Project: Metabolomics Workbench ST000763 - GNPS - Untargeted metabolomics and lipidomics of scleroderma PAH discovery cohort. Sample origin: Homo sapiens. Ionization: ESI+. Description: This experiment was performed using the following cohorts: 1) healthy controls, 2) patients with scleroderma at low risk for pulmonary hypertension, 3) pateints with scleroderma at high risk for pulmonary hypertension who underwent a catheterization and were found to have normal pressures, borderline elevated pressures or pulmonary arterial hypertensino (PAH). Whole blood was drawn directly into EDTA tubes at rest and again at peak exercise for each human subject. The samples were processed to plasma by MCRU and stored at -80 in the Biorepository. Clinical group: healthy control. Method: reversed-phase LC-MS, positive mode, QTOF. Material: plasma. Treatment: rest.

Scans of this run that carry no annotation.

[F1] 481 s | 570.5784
88.111   0.02 / 100.114   0.24
133.085   0.07 / 311.246   0.04
369.354   0.07 / 385.202   0.03
552.321   0.04 / 553.413   0.14
570.584   1.00

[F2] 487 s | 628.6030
262.254   0.11 / 264.269   0.15
280.259   0.02 / 328.291   0.03
329.297   0.02 / 340.295   0.02
383.319   0.02 / 411.342   0.02
411.355   0.02 / 439.375   0.04
593.542   0.10 / 598.597   0.02
610.594   0.05 / 628.596   1.00

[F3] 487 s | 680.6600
59.064   0.07 / 495.264   0.15
551.327   0.14 / 593.593   0.08
607.393   0.20 / 663.451   1.00
680.664   0.51

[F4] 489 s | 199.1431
57.937   0.20 / 98.966   0.32
98.980   0.30 / 98.991   0.08
113.989   0.26 / 115.055   0.09
116.952   0.20 / 121.957   0.04
144.956   0.15 / 157.973   0.94
158.015   0.25 / 199.142   1.00

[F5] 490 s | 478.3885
88.075   0.20 / 88.114   0.74
162.946   0.20 / 418.818   0.33
427.302   0.05 / 427.327   0.23
427.828   0.97 / 434.268   0.07
478.383   1.00

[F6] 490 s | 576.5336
236.236   0.08 / 477.408   0.15
559.379   0.62 / 576.532   1.00

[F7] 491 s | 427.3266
86.099   0.01 / 93.072   0.01
101.118   0.02 / 118.922   0.02
162.946   0.24 / 185.115   0.02
222.019   0.07 / 264.269   0.13
308.205   0.02 / 367.027   0.01
406.329   0.02 / 412.324   0.07
418.323   0.27 / 427.326   1.00

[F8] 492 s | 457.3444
162.947   0.11 / 222.017   0.04
264.261   0.05 / 418.320   0.31
427.327   1.00 / 427.831   0.10

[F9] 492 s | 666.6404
59.062   0.03 / 264.267   0.05
282.277   0.03 / 300.289   0.03
337.274   0.04 / 339.285   0.02
369.335   0.05 / 607.574   0.03
630.599   0.02 / 630.623   0.05
631.562   0.11 / 648.623   0.33
649.575   0.02 / 666.637   1.00

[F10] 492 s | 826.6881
184.074   0.32 / 654.617   0.12
778.604   0.26 / 815.697   1.00

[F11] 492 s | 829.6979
184.073   0.14 / 185.078   0.02
264.270   0.01 / 265.270   0.01
619.630   0.01 / 630.620   0.01
631.624   0.04 / 649.631   0.05
654.620   0.01 / 762.634   0.01
778.604   0.01 / 811.680   0.15
821.708   0.05 / 829.688   1.00

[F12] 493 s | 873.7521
184.073   0.17 / 815.698   1.00
873.749   0.15

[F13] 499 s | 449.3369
59.064   1.00 / 100.118   0.05
350.337   0.12 / 410.333   0.11
419.339   0.11 / 449.337   0.96

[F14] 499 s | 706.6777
59.063   0.12 / 184.073   0.08
264.272   0.04 / 386.336   0.01
579.540   0.02 / 591.567   0.01
629.531   0.04 / 630.616   0.04
671.600   0.02 / 689.599   0.01
706.682   1.00

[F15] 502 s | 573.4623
59.065   0.41 / 430.371   0.05
474.322   0.10 / 573.464   1.00

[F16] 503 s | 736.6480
88.114   0.25 / 100.113   0.20
179.001   0.09 / 264.267   0.19
265.272   0.08 / 336.191   0.08
369.348   0.11 / 431.281   0.14
619.617   0.06 / 631.620   1.00
648.632   0.07 / 649.632   0.35
676.479   0.12 / 701.577   0.26

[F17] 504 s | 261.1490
98.975   1.00 / 99.979   0.29
117.025   0.12 / 140.001   0.43
141.004   0.61 / 158.992   0.26
159.039   0.24 / 160.000   0.07
160.043   0.17 / 160.054   0.10
177.090   0.07 / 200.969   0.12
201.061   0.27 / 219.094   0.04

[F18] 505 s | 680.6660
59.063   0.14 / 381.302   0.04
383.312   0.09 / 407.314   0.10
409.329   0.05 / 435.343   0.03
495.261   0.03 / 547.467   0.03
575.502   0.12 / 581.605   0.03
604.600   0.05 / 607.390   0.03
663.448   0.11 / 680.663   1.00

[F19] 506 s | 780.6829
100.113   0.08 / 184.073   0.02
361.279   0.01 / 389.301   0.01
432.356   0.01 / 474.333   0.01
575.508   0.01 / 597.484   0.05
720.578   0.12 / 721.476   0.07
744.617   0.01 / 745.594   0.01
745.623   0.04 / 780.680   1.00

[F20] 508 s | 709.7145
88.113   0.26 / 236.235   0.12
586.588   0.05 / 604.604   0.54
610.617   0.03 / 622.610   0.19
709.711   1.00

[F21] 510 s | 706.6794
59.063   0.14 / 266.285   0.01
407.315   0.02 / 409.328   0.03
435.350   0.02 / 489.392   0.01
573.484   0.02 / 589.610   0.04
601.516   0.02 / 606.620   0.03
607.621   0.17 / 630.615   0.04
648.621   0.01 / 706.679   1.00

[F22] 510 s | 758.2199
147.066   0.02 / 184.072   0.01
207.031   0.01 / 221.084   0.03
266.997   0.01 / 281.050   0.18
326.964   0.02 / 341.017   0.06
355.067   0.05 / 415.035   0.05
429.089   0.08 / 503.109   0.12
758.217   1.00

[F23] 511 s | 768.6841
184.074   0.41 / 282.277   0.17
310.306   0.20 / 341.302   0.09
361.273   0.22 / 389.298   0.21
563.543   0.06 / 579.526   0.22
627.529   1.00 / 669.651   0.10
686.565   0.06 / 708.564   0.07
709.515   0.07 / 751.521   0.07

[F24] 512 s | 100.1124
53.043   0.04 / 55.058   1.00
83.088   0.71 / 100.114   0.64

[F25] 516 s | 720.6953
59.063   0.07 / 88.113   0.02
100.111   0.01 / 184.073   0.02
369.350   0.02 / 579.534   0.20
605.552   0.03 / 619.629   0.02
621.621   0.03 / 621.647   0.02
633.640   0.03 / 644.623   0.01
644.651   0.01 / 720.698   1.00

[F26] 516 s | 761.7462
184.073   0.35 / 185.075   0.05
264.268   0.16 / 626.622   0.06
644.630   1.00 / 662.643   0.27
744.552   0.04 / 761.749   0.19

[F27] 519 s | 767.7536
88.113   0.06 / 132.138   0.21
308.296   0.10 / 309.301   0.09
361.272   0.05 / 362.275   0.06
626.531   0.04 / 632.624   0.08
650.641   0.41 / 668.652   1.00
767.753   0.45

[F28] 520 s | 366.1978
88.113   0.41 / 100.114   0.08
223.100   0.07 / 239.146   0.04
279.092   1.00 / 324.199   0.07
366.200   0.51

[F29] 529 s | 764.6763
83.087   0.01 / 100.113   0.19
579.535   0.12 / 659.654   0.01
665.663   0.01 / 764.675   1.00

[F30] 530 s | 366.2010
88.113   0.39 / 100.114   0.04
201.038   0.14 / 223.106   0.11
279.093   1.00 / 282.176   0.08
296.917   0.05

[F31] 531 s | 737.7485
88.114   0.39 / 264.270   0.21
614.623   0.08 / 632.634   0.99
650.643   0.35 / 737.745   1.00

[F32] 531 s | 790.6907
83.087   0.01 / 100.113   0.13
184.073   0.03 / 185.074   0.01
605.555   0.02 / 672.614   0.01
788.159   0.02 / 790.688   1.00

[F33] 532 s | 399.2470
101.099   0.04 / 186.050   0.04
199.076   0.16 / 237.112   0.03
256.959   0.08 / 256.975   0.09
299.160   0.36 / 319.194   0.06
338.965   0.43 / 339.223   0.04
362.902   0.06 / 381.315   0.16
382.145   0.04 / 399.250   1.00

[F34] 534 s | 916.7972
100.113   0.04 / 569.182   0.01
609.248   0.01 / 749.448   0.01
749.472   0.02 / 821.465   0.07
833.509   0.01 / 839.478   0.01
851.518   0.03 / 858.708   0.02
863.558   0.01 / 881.557   0.03
881.749   0.01 / 916.788   1.00

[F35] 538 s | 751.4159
634.647   0.08 / 646.650   0.07
652.654   0.19 / 664.664   0.04
709.381   0.07 / 710.382   1.00
751.410   0.15

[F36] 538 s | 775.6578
59.064   0.05 / 184.072   0.04
262.250   0.03 / 445.203   0.14
658.646   0.26 / 674.631   0.02
676.658   0.11 / 715.460   0.44
775.647   1.00

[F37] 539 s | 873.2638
59.064   0.17 / 184.074   0.29
334.269   0.02 / 613.479   0.03
755.704   0.04 / 785.596   0.02
786.598   0.33 / 823.574   0.06
873.275   1.00

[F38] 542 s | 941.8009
184.073   0.12 / 685.566   0.02
854.707   0.01 / 881.572   0.01
883.738   0.02 / 906.757   0.02
923.771   0.01 / 941.798   1.00

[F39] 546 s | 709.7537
88.113   0.44 / 264.264   0.14
371.361   0.18 / 410.386   0.08
604.638   0.09 / 622.621   0.15
622.650   0.40 / 622.681   0.07
646.643   0.46 / 646.667   0.20
664.645   0.08 / 664.680   0.10
674.610   0.21 / 709.758   1.00

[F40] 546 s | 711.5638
411.346   0.28 / 412.350   0.37
437.362   0.36 / 438.364   0.66
439.375   0.31 / 440.378   0.55
465.393   0.24 / 466.396   0.46
468.411   0.26 / 493.426   0.34
494.427   1.00 / 521.456   0.31
522.458   0.79 / 550.487   0.73

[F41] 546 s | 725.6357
59.063   0.11 / 59.075   0.02
88.113   0.01 / 335.121   0.02
542.482   0.06 / 652.653   0.01
666.471   0.01 / 666.494   0.03
667.563   0.03 / 725.634   1.00

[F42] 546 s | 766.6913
74.098   0.02 / 100.113   0.11
580.519   0.01 / 581.528   0.02
625.503   0.01 / 648.678   0.01
649.664   0.03 / 661.670   0.01
667.677   0.04 / 679.564   0.03
707.511   0.01 / 748.682   0.01
764.244   0.01 / 766.690   1.00

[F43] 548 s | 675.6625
360.352   0.37 / 640.626   1.00
675.663   0.14

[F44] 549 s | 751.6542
59.063   0.14 / 88.113   0.02
365.157   0.01 / 454.390   0.01
646.652   0.01 / 682.624   0.01
710.379   0.02 / 716.576   0.01
751.652   1.00

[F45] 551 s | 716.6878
59.063   0.21 / 716.690   1.00

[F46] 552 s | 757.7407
83.087   0.06 / 100.113   0.75
697.588   0.07 / 757.741   1.00

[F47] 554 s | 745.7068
88.077   0.21 / 88.114   0.16
184.071   0.01 / 604.532   0.02
646.593   0.02 / 680.620   0.01
727.627   0.01 / 745.708   1.00

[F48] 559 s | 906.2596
147.067   0.01 / 207.027   0.01
207.041   0.01 / 221.084   0.04
267.002   0.02 / 281.050   0.04
341.015   0.05 / 355.070   0.15
415.034   0.03 / 429.089   0.20
489.064   0.02 / 889.225   0.01
906.253   1.00

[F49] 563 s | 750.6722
88.114   0.11 / 451.379   0.04
453.393   0.06 / 477.392   0.08
479.407   0.03 / 491.407   0.02
493.425   0.03 / 505.422   0.02
521.452   0.02 / 549.487   0.09
563.497   0.02 / 575.501   0.05
577.518   0.02 / 750.665   1.00

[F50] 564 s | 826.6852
184.071   0.02 / 262.256   0.02
505.425   0.11 / 507.438   0.04
522.521   0.06 / 528.513   0.02
597.485   0.02 / 599.502   0.02
625.519   0.10 / 744.618   0.11
808.572   0.02 / 808.754   0.09
809.659   0.04 / 826.686   1.00

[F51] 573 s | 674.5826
100.113   0.31 / 323.196   0.06
369.356   0.04 / 471.240   0.06
527.292   0.05 / 545.310   0.03
639.583   0.02 / 639.610   0.02
639.635   0.13 / 657.438   0.04
674.584   1.00

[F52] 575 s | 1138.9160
265.253   0.01 / 267.262   0.02
359.252   0.01 / 387.262   0.01
405.267   0.02 / 417.375   0.01
421.258   0.03 / 425.296   0.02
557.394   0.05 / 687.534   0.01
705.530   0.21 / 705.565   0.01
898.684   0.01 / 1138.910   1.00

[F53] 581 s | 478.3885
88.077   0.10 / 88.114   1.00
478.387   0.54

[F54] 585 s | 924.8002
83.087   0.07 / 100.114   1.00
619.466   0.05 / 620.468   0.05
644.469   0.09 / 646.487   0.06

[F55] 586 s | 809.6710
59.064   0.01 / 184.072   0.04
185.074   0.01 / 493.424   0.01
527.402   0.01 / 577.519   0.01
580.547   0.01 / 626.516   0.01
750.514   0.02 / 750.550   0.01
750.599   0.01 / 764.534   0.01
774.609   0.01 / 809.660   1.00

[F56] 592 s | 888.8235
88.077   0.09 / 88.114   0.55
575.502   0.50 / 577.517   1.00
589.480   0.04 / 601.518   0.18
603.532   0.24 / 615.494   0.05
871.734   0.28

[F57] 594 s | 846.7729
546.460   0.28 / 547.468   0.58
548.475   0.89 / 549.479   1.00
550.490   0.47 / 551.494   0.45
572.476   0.29 / 573.481   0.48
574.491   0.53 / 575.494   0.63
600.507   0.59 / 601.510   0.78
811.705   0.16 / 829.717   0.87

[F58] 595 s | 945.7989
337.274   0.07 / 339.289   0.16
340.293   0.08 / 598.495   0.06
599.505   0.07 / 600.501   0.15
623.503   0.51 / 624.506   1.00
625.517   0.30 / 626.520   0.65
645.487   0.07 / 646.488   0.15
648.502   0.07 / 928.747   0.44

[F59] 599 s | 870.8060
243.211   0.09 / 261.222   0.18
313.274   0.09 / 337.274   0.09
549.487   0.12 / 571.471   0.39
573.485   0.79 / 575.500   1.00
577.517   0.09 / 597.485   0.85
599.501   0.48 / 601.518   0.09
835.716   0.18 / 853.725   0.89

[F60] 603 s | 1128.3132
221.082   0.03 / 281.049   0.04
295.106   0.02 / 326.958   0.01
341.019   0.03 / 355.070   0.12
369.124   0.02 / 415.034   0.03
429.087   0.12 / 503.107   0.04
577.134   0.01 / 1111.253   0.01
1111.293   0.02 / 1128.311   1.00

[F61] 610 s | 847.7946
547.471   0.14 / 548.474   0.25
549.487   0.32 / 550.490   0.55
551.502   0.37 / 552.505   0.65
573.486   0.57 / 574.489   1.00
575.501   0.22 / 576.505   0.45
578.521   0.14 / 602.522   0.19
812.719   0.11 / 830.728   0.29

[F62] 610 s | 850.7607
550.487   0.04 / 551.494   0.07
552.506   0.09 / 553.511   0.08
554.513   0.05 / 574.489   0.04
575.495   0.08 / 576.499   0.14
577.503   0.11 / 578.521   0.04
799.630   0.04 / 815.668   0.03
833.747   0.05 / 850.767   1.00

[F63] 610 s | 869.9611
250.257   0.08 / 263.258   0.08
265.270   0.19 / 266.278   0.08
550.493   0.06 / 574.478   0.23
598.516   0.12 / 599.502   0.06
782.568   1.00 / 851.694   0.21
851.720   0.56 / 852.714   0.14
852.741   0.21

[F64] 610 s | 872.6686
261.221   0.12 / 263.237   0.09
313.275   0.08 / 339.290   0.05
549.487   0.10 / 573.484   0.69
575.499   0.98 / 577.515   0.64
599.499   1.00 / 601.514   0.43
603.532   0.05 / 837.730   0.17
855.738   0.89 / 869.977   0.05

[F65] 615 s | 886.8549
577.517   0.07 / 587.501   0.91
589.516   1.00 / 591.530   0.08
599.501   0.27 / 601.517   0.85
603.530   0.06 / 613.515   0.04
615.530   0.05 / 851.744   0.04
869.755   0.33

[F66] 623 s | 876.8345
263.236   0.04 / 574.489   0.06
575.499   0.34 / 576.504   0.80
577.508   0.99 / 578.519   0.79
579.522   0.84 / 601.516   0.26
602.519   0.86 / 603.522   1.00
604.535   0.10 / 605.537   0.13
841.751   0.06 / 859.761   0.32

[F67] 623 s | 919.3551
612.883   0.05 / 613.889   0.57
614.892   0.88 / 615.895   0.08
919.350   1.00

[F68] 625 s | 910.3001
577.519   0.15 / 599.505   0.16
601.514   0.20 / 603.529   0.20
605.839   0.20 / 606.845   0.23
607.852   0.21 / 608.854   0.16
609.853   0.09 / 610.875   0.07
627.532   0.15 / 883.768   0.10
900.814   0.08 / 910.300   1.00

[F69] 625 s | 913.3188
264.267   0.08 / 591.532   0.28
592.534   0.06 / 608.855   0.24
609.863   0.28 / 610.868   0.18
611.874   0.17 / 612.888   0.10
613.513   0.06 / 614.619   0.07
625.514   0.08 / 894.863   0.30
895.772   0.04 / 913.314   1.00

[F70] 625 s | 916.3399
610.869   0.05 / 611.875   0.45
612.883   0.44 / 613.889   0.15
614.888   0.02 / 916.335   1.00

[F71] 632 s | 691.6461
369.351   0.78 / 370.355   1.00

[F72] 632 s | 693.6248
147.115   0.04 / 248.241   0.04
369.355   0.28 / 370.354   0.83
371.358   1.00 / 372.362   0.49
693.627   0.61

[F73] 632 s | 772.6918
55.060   0.03 / 100.113   0.27
184.073   0.06 / 343.186   0.02
343.214   0.02 / 344.205   0.03
369.338   0.03 / 772.690   1.00

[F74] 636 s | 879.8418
576.504   0.16 / 577.511   0.41
578.519   0.77 / 579.526   1.00
580.529   0.92 / 581.542   0.23
582.545   0.19 / 603.536   0.05
604.536   0.37 / 605.540   0.75
606.544   0.69 / 607.553   0.05
608.560   0.06 / 862.780   0.07

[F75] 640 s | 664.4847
203.175   0.06 / 257.225   0.05
368.186   0.06 / 369.350   1.00
496.265   0.04 / 552.324   0.08
608.403   0.09 / 629.530   0.05
647.435   0.05

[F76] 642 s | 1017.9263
369.351   0.37 / 729.641   0.02
737.695   0.02 / 859.762   0.03
935.793   0.02 / 957.716   0.08
957.776   0.02 / 959.779   0.04
959.821   0.03 / 1017.930   1.00

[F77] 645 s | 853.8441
551.505   0.35 / 552.508   0.60
579.536   0.53 / 580.539   1.00

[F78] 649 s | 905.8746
576.506   0.06 / 578.521   0.06
603.535   0.53 / 604.539   0.99
605.551   0.53 / 606.554   1.00
607.566   0.15 / 608.570   0.31
631.566   0.05 / 632.570   0.14
888.812   0.05

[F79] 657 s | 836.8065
184.072   0.21 / 535.505   0.08
537.516   0.58 / 549.478   0.12
551.497   0.07 / 563.532   1.00
565.554   0.16 / 577.523   0.17
591.572   0.08 / 593.592   0.05
647.631   0.04 / 776.589   0.06
777.605   0.08 / 819.771   0.10

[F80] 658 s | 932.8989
549.487   0.07 / 577.518   0.44
603.533   0.49 / 605.549   0.53
631.565   0.58 / 633.579   1.00
659.596   0.53 / 661.611   0.06
915.835   0.10

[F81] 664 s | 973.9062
575.498   0.01 / 576.506   0.01
589.515   0.01 / 590.514   0.01
603.533   0.05 / 604.537   0.10
673.614   0.08 / 674.615   0.19
676.634   0.01 / 686.619   0.01
688.628   0.01 / 700.633   0.02
956.885   0.01 / 973.897   1.00

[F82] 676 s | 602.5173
88.077   0.04 / 88.113   0.47
525.208   0.03 / 602.515   1.00

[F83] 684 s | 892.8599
549.489   0.05 / 575.375   0.07
577.517   0.09 / 591.563   0.09
593.582   0.41 / 619.604   0.36
621.612   0.14 / 647.632   0.13
675.665   0.08 / 827.667   0.23
857.708   0.25 / 875.720   0.05
875.841   0.11 / 892.855   1.00

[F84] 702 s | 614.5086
83.088   0.01 / 100.113   0.22
252.983   0.01 / 266.999   0.02
281.015   0.07 / 295.032   0.02
309.047   0.02 / 551.311   0.01
563.344   0.08 / 579.374   0.11
579.531   0.02 / 597.383   0.04
597.451   0.02 / 614.516   1.00

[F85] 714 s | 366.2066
88.113   0.42 / 201.045   0.13
279.093   1.00

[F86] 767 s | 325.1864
84.083   0.10 / 88.113   1.00
127.089   0.08 / 181.058   0.11
223.109   0.25 / 224.178   0.07
238.156   0.24 / 242.188   0.09
264.989   0.31 / 265.088   0.08
283.159   0.11 / 283.182   0.09
308.172   0.08 / 325.184   0.64

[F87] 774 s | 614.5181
83.088   0.01 / 100.113   0.25
252.986   0.02 / 266.998   0.03
281.014   0.08 / 295.032   0.03
309.044   0.02 / 549.322   0.02
563.343   0.08 / 579.370   0.10
579.529   0.02 / 597.380   0.03
597.454   0.03 / 614.515   1.00

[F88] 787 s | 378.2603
88.114   0.05 / 100.113   0.18
201.047   0.10 / 256.966   0.10
257.966   0.13 / 279.094   1.00
295.181   0.07 / 297.008   0.06
378.258   0.36

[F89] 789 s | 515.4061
55.020   0.04 / 88.114   0.11
100.115   0.03 / 115.022   0.03
143.016   0.33 / 329.212   0.30
437.209   0.32 / 455.223   0.69
455.260   0.05 / 515.410   1.00

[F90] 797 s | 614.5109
83.087   0.01 / 100.113   0.22
252.983   0.01 / 267.000   0.02
281.013   0.07 / 295.030   0.02
309.049   0.02 / 549.325   0.02
563.341   0.07 / 579.372   0.09
579.526   0.02 / 597.385   0.03
597.450   0.01 / 614.515   1.00

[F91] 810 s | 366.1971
88.113   0.35 / 201.047   0.14
279.093   1.00 / 331.952   0.05
366.199   0.36
